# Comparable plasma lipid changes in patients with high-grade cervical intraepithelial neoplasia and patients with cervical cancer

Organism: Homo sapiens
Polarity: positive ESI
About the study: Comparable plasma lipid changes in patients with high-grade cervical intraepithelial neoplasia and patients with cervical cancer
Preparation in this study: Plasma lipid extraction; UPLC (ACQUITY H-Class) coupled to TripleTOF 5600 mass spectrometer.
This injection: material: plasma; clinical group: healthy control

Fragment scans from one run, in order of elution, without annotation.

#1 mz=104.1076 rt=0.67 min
58.0675 <4>
58.0718 <4>
60.0468 <4>
60.0818 <8>
60.0862 <13>
60.0906 <4>
62.0448 <4>
104.1062 <100>
104.1091 <56>

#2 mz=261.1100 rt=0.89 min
59.0612 <4>
98.9784 <4>
261.1111 <100>

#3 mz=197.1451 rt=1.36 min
85.0453 <32>
103.1284 <32>
136.9198 <32>
137.1084 <32>
138.9692 <32>
151.1055 <32>
152.9225 <64>
155.0791 <100>

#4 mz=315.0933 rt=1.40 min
207.0313 <45>
223.0547 <55>
223.0611 <89>
223.0695 <66>
248.2419 <34>
281.0461 <34>
297.0815 <34>
298.2710 <55>
298.2759 <100>
298.2808 <89>
298.2954 <55>

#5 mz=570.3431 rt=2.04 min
184.0673 <10>
553.4284 <20>
570.3411 <100>
570.3478 <50>

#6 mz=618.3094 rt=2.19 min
102.1250 <3>
170.1259 <3>
177.1106 <3>
265.7043 <3>
270.2329 <3>
324.0765 <3>
346.2094 <3>
354.2128 <3>
455.2241 <3>
477.2585 <3>
496.8993 <3>
499.2137 <3>
512.8867 <3>
513.5621 <3>
558.2944 <6>
618.3013 <100>
618.3083 <53>

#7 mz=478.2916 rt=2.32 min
88.1098 <4>
306.2771 <4>
337.2254 <4>
337.2643 <21>
337.2721 <52>
337.2799 <40>
337.2851 <27>
460.2729 <4>
478.2876 <70>
478.2938 <100>

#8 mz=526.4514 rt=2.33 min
385.2866 <29>
508.2960 <29>
509.3987 <39>
509.4115 <48>
520.3276 <48>
520.3373 <77>
520.3566 <48>
526.4465 <100>

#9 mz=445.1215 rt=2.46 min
59.0613 <50>
59.0678 <100>
341.0060 <100>
365.3538 <100>
429.0952 <100>

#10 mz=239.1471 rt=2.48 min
57.0835 <6>
84.0814 <11>
89.0579 <24>
133.0835 <24>
151.1004 <11>
177.1128 <11>
197.0909 <11>
203.1852 <6>
221.1476 <6>
221.2253 <6>
239.1469 <100>

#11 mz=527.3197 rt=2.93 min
184.0708 <8>
497.3274 <16>
497.3400 <32>
510.2915 <20>
510.3106 <20>
510.3170 <36>
510.3266 <36>
510.3330 <32>
510.3841 <8>
527.3151 <84>
527.3216 <100>

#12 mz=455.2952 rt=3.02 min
314.2653 <8>
314.2728 <10>
314.2853 <18>
314.2929 <8>
437.2664 <5>
437.2753 <15>
437.2871 <10>
437.2960 <8>
455.2906 <87>
455.2996 <100>

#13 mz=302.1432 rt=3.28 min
59.0634 <4>
71.0912 <4>
216.1044 <4>
216.8673 <4>
216.9339 <4>
225.2233 <4>
241.9956 <4>
285.2093 <9>
285.2307 <9>
285.2784 <9>
302.1418 <82>
302.1467 <100>

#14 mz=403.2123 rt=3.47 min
59.0623 <9>
321.2090 <13>
329.1505 <4>
403.2150 <100>

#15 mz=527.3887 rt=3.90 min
59.0675 <5>
510.4034 <9>
527.3834 <100>
527.3932 <38>

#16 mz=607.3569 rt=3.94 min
104.1051 <9>
547.3658 <9>
607.3510 <66>
607.3580 <100>
607.3650 <57>

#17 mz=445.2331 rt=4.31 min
59.0622 <15>
59.0687 <10>
341.0031 <10>
429.0802 <10>
445.2267 <80>
445.2386 <100>

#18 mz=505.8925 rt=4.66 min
89.0603 <4>
362.7273 <9>
497.3654 <18>
497.3717 <23>
497.3780 <27>
497.8854 <9>
505.8872 <59>
505.8935 <100>

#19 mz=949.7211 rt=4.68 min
757.6498 <2>
763.7601 <2>
764.8421 <2>
791.4011 <2>
800.1137 <2>
822.4969 <2>
825.7945 <2>
862.1387 <2>
949.7081 <44>
949.7212 <100>
949.7343 <71>

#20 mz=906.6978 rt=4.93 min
133.0898 <5>
215.1291 <5>
801.0888 <5>
818.7486 <5>
818.8173 <5>
818.8740 <5>
824.9985 <5>
844.0469 <5>
844.8188 <5>
906.6950 <85>
906.7078 <100>

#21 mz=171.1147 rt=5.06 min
55.0573 <24>
72.0472 <49>
89.0669 <76>
94.0606 <24>
97.0688 <24>
98.0289 <24>
111.1006 <24>
112.0827 <24>
112.0917 <24>
171.1149 <100>

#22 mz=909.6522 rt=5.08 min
301.1573 <5>
487.8760 <5>
797.5612 <5>
825.2944 <5>
826.4515 <5>
832.0704 <5>
834.9380 <5>
847.7942 <5>
847.8518 <5>
847.9300 <5>
848.4608 <5>
848.7900 <5>
848.8353 <5>
909.6453 <100>
909.6537 <79>

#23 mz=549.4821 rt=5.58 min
540.8923 <25>
540.9087 <50>
549.4761 <100>
549.4828 <100>

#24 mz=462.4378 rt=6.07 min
341.0155 <25>
429.0824 <50>
429.0941 <33>
445.0887 <16>
445.1066 <58>
445.1156 <100>
445.1215 <91>
445.1275 <83>
445.1335 <50>
446.1237 <16>

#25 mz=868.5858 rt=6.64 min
435.1951 <5>
526.3268 <5>
762.8626 <5>
763.7956 <5>
775.9366 <5>
797.8496 <5>
806.7541 <10>
806.8022 <5>
868.5730 <100>
868.5855 <71>
868.5938 <55>

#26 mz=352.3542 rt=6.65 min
59.0634 <4>
74.0958 <9>
74.1006 <9>
159.0632 <4>
251.1224 <4>
267.2061 <4>
268.1192 <4>
269.1705 <4>
269.2424 <4>
273.9341 <4>
279.0864 <4>
308.9534 <4>
310.1341 <4>
352.3517 <64>
352.3570 <100>

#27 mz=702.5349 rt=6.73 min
640.8864 <8>
658.9134 <8>
685.5107 <8>
702.5317 <96>
702.5430 <100>

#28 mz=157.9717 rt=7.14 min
54.9830 <5>
54.9914 <11>
97.9886 <11>
98.9715 <83>
98.9757 <100>
98.9785 <83>
102.1008 <6>
157.9727 <16>

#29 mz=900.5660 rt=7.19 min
623.4694 <16>
623.4905 <27>
623.5081 <39>
883.4924 <16>
883.5219 <32>
883.5386 <23>
883.5471 <16>
883.5554 <20>
900.5658 <100>
900.5785 <48>

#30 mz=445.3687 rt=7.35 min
59.0644 <22>
289.2801 <9>
307.3015 <13>
428.3781 <13>
445.3639 <100>
445.3728 <86>
